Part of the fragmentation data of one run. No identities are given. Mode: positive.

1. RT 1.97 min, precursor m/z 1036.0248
117.9061|0.229
346.0021|0.038
527.0040|0.057
636.9205|0.153
922.0193|0.229
943.9974|1.000
944.9953|0.306
951.1337|0.236
952.9454|0.229

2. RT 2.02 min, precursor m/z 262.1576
95.1274|0.923
198.1093|0.795
223.0914|0.949
243.2240|1.000
245.0806|0.872
260.0852|0.846
260.1526|0.770

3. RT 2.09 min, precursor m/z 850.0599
389.4667|0.344
471.0654|0.221
522.0621|0.312
563.2308|0.214
582.5188|0.227
618.6979|0.247
636.5884|0.149
675.9723|0.234
783.9244|0.273
808.0031|1.000
808.0398|0.539

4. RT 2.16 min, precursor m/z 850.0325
117.9255|0.088
222.2151|0.702
294.1969|0.474
460.8792|0.491
491.9761|0.088
607.4966|0.878
620.7887|0.456
626.5650|0.298
675.9676|0.614
687.8644|0.755
698.0812|0.439
730.8290|0.404
807.9985|1.000
809.0100|0.562
829.0999|0.491
840.9940|0.632
847.6911|0.211

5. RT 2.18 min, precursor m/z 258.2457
95.0264|0.644
97.1020|0.685
99.9368|0.575
117.0862|0.562
125.0968|0.562
137.1314|0.466
145.1201|0.657
173.1495|0.548
182.0651|0.808
187.1653|0.616
201.9090|0.315
233.0335|0.589
239.1590|0.671
241.1361|0.466
254.2187|0.589
258.2488|1.000

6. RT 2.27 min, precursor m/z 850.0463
206.9515|0.065
214.7837|0.380
217.2423|0.054
333.2271|0.065
514.1884|0.065
530.3901|0.065
591.7253|0.337
607.2707|0.293
626.5399|0.250
638.7296|0.315
660.0873|0.359
675.9569|0.413
675.9984|0.413
796.8672|0.283
807.9992|1.000
809.0034|0.304
809.9213|0.207
830.2576|0.467
831.9561|0.457
850.0491|0.957

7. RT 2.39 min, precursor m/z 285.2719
99.0395|0.329
105.0708|0.098
121.1284|0.350
153.1352|0.301
165.1653|0.294
183.0277|0.315
195.1701|0.301
197.1674|0.035
201.1828|0.266
211.2253|0.098
215.1192|0.133
215.2535|0.189
229.2059|0.280
239.0297|0.343
239.1436|0.357
283.1595|0.287
285.2733|1.000

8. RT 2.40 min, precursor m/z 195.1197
107.0694|0.469
135.0487|0.458
150.9657|0.385
159.0357|0.094
195.1210|1.000

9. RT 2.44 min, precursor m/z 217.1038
144.0766|0.214
154.9881|0.342
167.9162|0.427
174.9783|0.308
175.9090|0.085
181.1210|0.444
189.0954|0.350
217.1014|1.000

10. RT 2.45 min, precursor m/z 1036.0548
335.1956|0.308
390.9570|0.209
391.8705|0.330
415.2828|0.275
525.8209|0.176
528.8008|0.297
528.9839|0.121
689.8336|0.209
707.8752|0.176
759.6901|0.363
825.0186|0.066
842.8302|0.363
890.7944|0.385
903.7436|0.308
921.9883|0.561
922.0971|0.583
924.7523|0.121
943.9985|1.000
944.9803|0.352
945.9718|0.352
995.2454|0.187
1001.3013|0.066

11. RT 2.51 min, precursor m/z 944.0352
88.0467|0.232
220.0662|0.661
293.0373|0.196
338.0366|1.000
436.3589|0.428
443.5393|0.286
444.3193|0.321
468.0509|0.500
471.7657|0.821
530.8624|0.571
767.1250|0.571
780.9406|0.518
851.2526|0.464
870.9230|0.732
920.9370|0.518
922.0366|0.428
928.7027|0.482
932.8257|0.250
936.0868|0.411
940.9587|0.643
941.4899|0.643

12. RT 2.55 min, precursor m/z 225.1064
113.9650|0.398
115.0363|0.429
123.0372|0.316
132.0883|0.521
141.9546|0.398
145.9364|0.459
149.1031|0.480
151.0806|0.449
156.0354|0.388
158.0157|0.377
175.1178|0.521
180.0030|0.367
181.0164|0.388
184.8362|0.306
184.9905|0.377
188.0730|0.541
189.1281|0.490
205.1857|0.408
207.1233|0.408
209.0786|0.398
223.0916|1.000
223.2100|0.592

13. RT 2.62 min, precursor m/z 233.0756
136.0730|0.846
152.9530|0.654
166.9401|0.596
192.0793|0.615
193.9984|0.250
194.1260|1.000
207.0317|0.904
209.0671|0.808
213.0719|0.808
219.0163|0.788
222.0755|0.788
231.0839|0.788

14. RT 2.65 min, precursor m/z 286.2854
103.0770|0.373
113.0576|0.814
123.0440|0.780
137.1828|0.526
142.1504|0.933
147.8422|0.559
152.1002|0.763
175.0812|0.899
183.0360|0.509
203.1242|1.000
205.0634|0.407
206.1794|0.729
231.2294|0.526
239.0423|0.474
239.9971|0.390
246.9818|0.661
247.2446|0.780
266.0377|0.610
266.1513|0.491
267.1589|0.627
283.1564|0.576
284.2862|0.593

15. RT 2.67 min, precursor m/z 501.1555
132.1364|0.085
220.0899|0.543
225.1023|0.627
233.1673|0.525
284.9509|0.441
286.1382|0.610
295.1707|0.457
318.8633|0.525
362.8891|0.610
370.2589|0.407
396.2245|1.000
445.0287|0.729
456.8288|0.543
457.3011|0.576
475.6689|0.254
481.0930|0.085
499.2516|0.627

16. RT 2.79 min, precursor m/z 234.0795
118.0530|0.678
171.1920|0.085
193.0073|0.814
194.0927|0.797
200.0636|0.627
207.0231|0.865
217.1177|0.797
218.1071|0.525
229.0131|0.763
234.0799|1.000

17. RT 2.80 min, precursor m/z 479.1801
97.0314|0.380
115.0363|0.280
135.0117|0.370
135.8571|0.360
163.0338|0.400
166.0644|0.340
178.0696|0.430
183.0574|0.460
184.0686|0.440
185.0772|1.000
239.0390|0.340
251.1151|0.440
257.0732|0.330
283.1562|0.280
300.1103|0.360
313.1422|0.290
317.1347|0.410
328.1131|0.360
350.7606|0.230
415.0799|0.430
433.1509|0.450
477.1458|0.260

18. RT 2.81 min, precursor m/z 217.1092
114.9510|1.000
141.1152|0.960
160.1219|0.920
179.0643|0.580
187.9340|0.860
206.0278|0.840
215.0842|0.700

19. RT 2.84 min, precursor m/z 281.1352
103.9558|0.273
125.0968|0.273
149.0230|0.233
168.0710|0.193
178.0378|0.227
182.9093|0.261
183.0143|0.227
190.0847|0.233
194.1538|0.182
209.0815|0.250
219.0193|0.256
220.0633|0.216
227.2308|0.267
233.1581|0.205
239.9816|0.261
241.0156|0.233
247.1412|0.176
259.1517|0.267
263.0754|0.188
279.1118|0.250
279.2280|0.205
281.1351|1.000

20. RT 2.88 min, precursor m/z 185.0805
94.9857|0.475
95.0866|0.390
97.9688|0.373
98.8692|0.356
103.0507|0.381
111.0447|0.288
117.9838|0.322
125.9844|0.297
127.0388|0.263
146.9770|0.280
153.0547|0.280
155.0203|0.322
159.9683|0.415
161.9733|0.288
163.9347|0.288
171.1009|0.059
176.0964|0.161
177.8439|0.051
185.0843|1.000

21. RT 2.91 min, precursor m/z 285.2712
108.8873|0.625
148.9840|0.393
167.1458|0.929
188.9283|0.893
193.0071|0.804
195.0365|0.786
207.1776|0.750
209.1274|0.536
215.2067|1.000
223.0791|0.643
227.2063|0.643
239.1527|0.589
243.2266|0.625
244.0219|0.679
247.1253|0.911
247.2379|0.214
255.0347|0.715
261.0807|0.339
265.1874|0.679
266.2483|0.250
268.9801|0.322
283.1538|0.697

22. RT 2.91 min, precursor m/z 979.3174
153.0539|0.340
155.0623|0.466
270.9684|0.379
318.1384|0.408
331.0722|0.398
342.9908|0.524
345.1025|0.388
365.0607|0.350
366.9264|0.398
372.1106|0.379
399.2130|0.388
403.0877|0.427
482.9321|0.437
501.1483|1.000
501.4058|0.456
502.1695|0.553
502.8954|0.388
554.0994|0.350
565.0174|0.466
634.0596|0.524
706.2393|0.350
738.2506|0.485

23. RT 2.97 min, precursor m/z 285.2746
93.0730|0.271
95.0865|0.278
96.0438|0.352
97.0627|0.241
123.1211|0.216
135.1158|0.235
141.0868|0.333
153.1254|0.253
157.1138|0.253
187.1108|0.216
193.1289|0.296
195.9160|0.241
214.0201|0.352
221.1600|0.327
251.0992|0.364
265.1241|0.191
266.1478|0.222
268.7909|0.290
269.2386|0.228
283.1148|0.309
283.1508|1.000
285.2726|0.370

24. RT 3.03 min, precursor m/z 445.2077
95.0788|0.255
123.0771|0.297
133.0601|0.290
164.0775|0.290
165.1168|0.276
175.0706|0.345
193.0876|0.310
199.1161|0.290
201.0530|0.248
203.1497|0.310
211.1074|0.303
213.9038|0.228
247.1331|0.241
264.1840|0.290
265.1431|1.000
266.1488|0.352
311.1801|0.269
338.0733|0.221
409.1649|0.228
411.1723|0.262
443.2462|0.303
445.2018|0.379

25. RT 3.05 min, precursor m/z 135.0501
84.9812|0.648
98.9564|0.162
115.9605|0.973
133.1083|1.000

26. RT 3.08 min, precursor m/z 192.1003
105.0729|0.251
134.0583|0.225
150.0947|0.187
151.0954|0.182
162.0721|0.283
168.2027|0.155
171.1140|0.150
174.9652|0.294
175.1100|0.177
181.0728|0.150
184.1551|0.273
190.1286|0.177
192.1015|1.000

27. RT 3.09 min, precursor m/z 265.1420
79.9321|0.525
107.0715|0.458
109.0993|0.373
111.0497|0.365
123.0748|0.432
147.0566|0.339
154.0850|0.254
157.0914|0.424
167.1073|0.390
172.0760|0.508
183.0655|0.331
197.0291|0.339
197.9494|0.280
205.0918|0.373
207.1091|0.347
239.0359|0.305
249.1149|0.415
250.1226|0.356
260.1620|0.263
263.1206|0.339
263.1884|0.322
265.1390|1.000

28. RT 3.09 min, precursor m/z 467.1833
89.8657|0.145
154.0529|0.057
160.0766|0.149
177.0009|0.127
185.8470|0.061
228.0623|0.105
241.1392|0.136
272.0214|0.110
283.1629|0.202
296.8931|0.136
318.1067|0.154
321.3452|0.154
323.1388|0.162
380.0892|0.075
403.9236|0.136
405.1887|0.110
418.2326|0.154
425.7474|0.189
428.7424|0.215
439.1239|0.105
460.1187|0.061
467.1859|1.000

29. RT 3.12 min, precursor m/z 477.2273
133.0875|0.192
191.1096|0.278
202.1268|0.222
205.0119|0.202
225.0903|0.167
236.0481|0.258
239.0297|0.141
266.1024|0.227
267.1619|0.207
281.1302|0.207
309.1119|0.278
323.1352|0.131
336.9944|0.146
347.1430|0.207
356.1564|0.182
384.1159|0.308
387.2429|0.136
432.2069|0.131
470.7157|0.202
475.0611|0.121
475.1002|0.141
477.2304|1.000

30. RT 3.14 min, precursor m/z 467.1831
133.0647|0.234
170.1390|0.211
209.0931|0.152
215.0493|0.164
230.0957|0.205
233.1248|0.234
247.0411|0.181
265.1359|0.327
281.1370|0.199
295.0920|0.234
327.1261|0.234
355.0831|0.170
359.0698|0.211
379.1780|0.193
405.3210|0.181
407.2306|0.175
408.4525|0.193
411.1117|0.234
425.8995|0.158
451.2561|0.211
462.5513|0.287
467.1886|1.000

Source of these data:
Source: Homo sapiens
Mass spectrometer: maXis
Preparation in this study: Moist swabs (50% ethanol), extracted in ethanol-water (1:1); reverse-phase C18 LC, ESI positive, Bruker maXis Impact MS/MS.
Study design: Skin swabs from many body sites of two healthy volunteers were analysed by LC-MS/MS to map the molecular composition of the skin surface in 3D. Beauty products used by the subjects and blanks are also included.
Run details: method: electrospray ionization (positive), C18 reverse phase, maXis Impact; extract: ethanol-water (1:1); material: skin swab; clinical group: healthy
Study: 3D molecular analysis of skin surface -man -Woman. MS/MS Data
